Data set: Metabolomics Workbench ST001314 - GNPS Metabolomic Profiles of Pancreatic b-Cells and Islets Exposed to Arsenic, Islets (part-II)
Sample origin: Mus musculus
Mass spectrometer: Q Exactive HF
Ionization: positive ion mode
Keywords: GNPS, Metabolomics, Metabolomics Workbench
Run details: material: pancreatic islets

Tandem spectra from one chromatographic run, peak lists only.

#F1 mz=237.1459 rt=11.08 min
237.148 100
222.975 15
192.964 9
190.997 9
208.959 6
205.013 6
84.960 4
204.965 4
174.955 4
206.981 3
90.976 3
190.954 2
179.106 2
163.001 2
193.967 2
137.097 1
219.137 1
177.091 1

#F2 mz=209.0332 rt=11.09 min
84.960 100
162.999 29
102.970 15
144.990 10
98.986 7
177.009 6
181.006 4
120.981 3
100.958 3
116.998 2
162.960 2

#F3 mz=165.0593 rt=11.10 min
84.960 100
102.970 15
120.020 11
106.964 10
104.948 10
134.996 8
116.986 7
121.016 5
120.981 5
105.965 3
138.031 3
104.963 2
91.939 2
152.969 2

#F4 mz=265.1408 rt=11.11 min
205.075 100
220.995 78
223.085 50
232.927 46
251.006 43
202.987 34
84.960 32
219.090 24
237.909 24
232.990 23
250.939 21
187.066 18
190.985 17
218.948 13
251.925 12
158.928 12
219.028 11
236.961 10

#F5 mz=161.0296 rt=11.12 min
115.015 100
129.030 99
127.035 46
132.958 21
133.025 19
96.938 19
146.972 16
113.019 14
114.948 13
159.013 11
147.041 11
147.018 9
119.016 7
97.004 5
88.022 3
146.993 3
119.951 3
116.966 3

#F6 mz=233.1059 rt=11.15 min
205.074 100
219.028 53
223.085 41
233.103 34
205.010 24
189.017 16
187.062 16
201.019 11
219.090 10
175.003 9
84.960 5
60.081 5
172.951 4
171.007 4
187.001 4
201.076 4
169.055 3
56.965 3

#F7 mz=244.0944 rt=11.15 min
198.989 100
231.049 86
181.917 83
175.112 77
84.960 65
199.926 52
157.098 43
215.958 41
185.909 36
105.034 34
212.944 33
217.033 32
203.917 29
90.977 27
211.963 26
212.999 25
171.005 25
236.133 22

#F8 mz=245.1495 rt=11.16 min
245.150 100
183.912 41
217.954 24
201.922 20
199.943 13
213.959 13
231.969 13
157.097 11
203.938 9
231.051 6
198.989 6
219.932 5
185.928 5
199.066 4
84.960 3
217.076 3
186.936 3
213.042 3

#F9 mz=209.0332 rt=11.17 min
84.960 100
162.999 30
102.970 15
144.990 12
98.987 6
177.009 5
181.008 4
117.000 4
100.959 3
153.092 3
120.980 3
149.013 2

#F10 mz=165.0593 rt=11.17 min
84.960 100
102.970 15
120.020 10
106.964 10
104.948 9
134.996 7
116.986 6
121.016 5
120.981 5
104.963 3
105.965 3
152.969 2
138.031 2
91.939 2

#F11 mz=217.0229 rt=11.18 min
205.012 100
175.002 17
190.994 16
187.000 16
141.001 7
84.960 6
203.143 5
156.991 5
172.985 4
189.016 3
200.925 3
205.057 3
176.980 3
173.014 2
205.075 2
191.059 2
201.015 2
53.039 2

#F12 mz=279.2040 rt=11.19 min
279.207 100
232.928 69
250.938 33
158.928 19
84.960 17
204.933 12
214.918 11
186.923 9
149.023 9
176.937 8
205.074 7
246.945 7
80.948 4
264.955 4
222.944 4
223.086 3
233.070 3
233.932 2

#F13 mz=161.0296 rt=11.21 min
115.014 100
129.030 97
127.034 44
133.025 19
146.972 19
96.938 18
132.958 17
113.019 15
147.041 13
159.013 12
114.948 12
147.017 10
119.019 7
116.966 4
97.004 3
133.061 3
119.951 3
146.993 3

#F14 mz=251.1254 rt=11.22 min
251.123 100
206.980 22
236.991 13
98.984 9
205.009 9
188.969 9
218.981 8
192.964 4
219.052 2
149.058 2
220.994 2
174.953 2
207.978 2
222.975 2
84.959 2
233.113 1
186.999 1
205.076 1

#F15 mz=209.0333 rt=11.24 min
84.960 100
162.999 28
102.970 15
144.990 12
98.986 6
177.009 5
181.007 3
120.981 3
117.000 3
100.958 3
149.012 2
162.960 2
101.985 2

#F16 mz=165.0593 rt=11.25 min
84.960 100
102.970 15
120.020 11
106.964 11
104.948 10
134.996 8
116.986 7
121.016 6
120.981 5
104.963 3
105.965 3
91.939 3
138.030 2
152.969 2

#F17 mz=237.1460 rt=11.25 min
237.149 100
222.975 35
192.964 22
208.961 15
190.995 15
84.960 11
204.964 10
205.012 10
90.977 9
190.951 7
206.979 7
174.953 6
163.001 6
223.974 4
179.106 4
219.138 4
218.979 3
209.001 3

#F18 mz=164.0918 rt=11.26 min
104.963 100
119.019 69
117.946 47
99.935 45
88.968 34
132.958 27
90.948 26
150.969 24
72.937 23
101.008 22
122.974 18
105.935 17
74.953 17
118.943 17
131.961 15
135.957 13
56.942 11
68.982 11

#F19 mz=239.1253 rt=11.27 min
239.124 100
57.070 14
137.095 9
224.966 9
109.101 8
84.959 8
181.917 5
221.154 4
207.135 4
90.977 4

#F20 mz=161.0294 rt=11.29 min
115.014 100
129.030 92
127.034 44
132.958 19
133.025 19
96.938 18
146.971 15
114.948 14
113.019 14
147.041 12
159.013 9
147.017 9
119.018 6
97.003 4
146.993 3
119.032 3
119.951 3
116.966 3

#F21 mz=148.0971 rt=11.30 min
84.960 100
102.970 16
121.028 11
120.981 4
88.076 3
116.986 2

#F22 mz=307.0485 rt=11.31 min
307.048 100
225.043 100
269.032 84
84.960 56
251.023 48
232.928 47
207.030 41
243.052 22
250.936 20
103.007 14
214.918 13
165.048 13
158.929 11
239.059 10
283.050 9
197.012 8
90.977 8
293.106 8

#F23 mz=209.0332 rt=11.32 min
84.960 100
162.999 31
102.970 14
163.039 14
144.990 12
149.024 8
98.987 6
177.012 5
181.009 4
120.980 3
100.958 3
117.001 3
101.986 2

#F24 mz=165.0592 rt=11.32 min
84.960 100
102.970 16
120.020 12
106.964 11
104.948 11
134.996 8
116.986 7
121.016 6
120.981 6
138.030 3
104.963 3
105.965 3
152.970 3
91.939 2
119.019 2
122.958 2

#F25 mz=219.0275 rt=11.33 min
205.011 100
190.994 18
175.002 15
187.000 14
219.028 13
141.001 8
84.960 6
156.991 4
203.144 4
172.984 3
200.927 3
173.014 3
205.056 3
189.017 3
191.058 2
176.978 2
201.019 2
95.049 2

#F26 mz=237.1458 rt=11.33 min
222.975 100
192.964 64
190.995 48
208.961 45
204.964 35
90.977 34
205.010 33
84.960 29
206.979 23
174.953 23
190.950 22
163.002 21
179.106 18
144.991 15
218.980 14
223.975 11
177.008 11
219.137 10

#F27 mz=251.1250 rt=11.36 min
206.980 100
236.990 65
98.984 38
188.970 37
218.980 35
149.060 29
233.115 27
205.010 26
205.122 22
192.964 14
219.049 14
220.995 13
207.979 9
174.955 8
84.959 8
204.930 8
204.969 7
176.971 6

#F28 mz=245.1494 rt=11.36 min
245.150 100
183.912 37
217.954 23
201.923 18
231.969 13
213.959 13
199.943 12
157.097 10
203.938 9
198.988 8
219.932 6
231.051 5
185.928 5
84.960 3
217.034 3
168.925 3
231.159 3
213.042 3

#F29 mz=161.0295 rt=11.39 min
115.014 100
129.030 96
127.034 45
133.025 19
132.958 19
96.937 18
146.972 16
113.019 15
114.948 12
147.041 10
159.013 10
147.017 9
119.015 6
97.004 5
88.021 4
128.965 3
133.063 3
116.966 3

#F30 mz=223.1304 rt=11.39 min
149.023 100
223.132 71
177.964 36
163.977 32
177.055 29
145.966 28
84.960 20
191.022 15
177.994 14
149.961 13
163.028 13
191.102 12
127.956 9
90.947 9
191.979 9
162.994 9
159.982 8
167.971 8
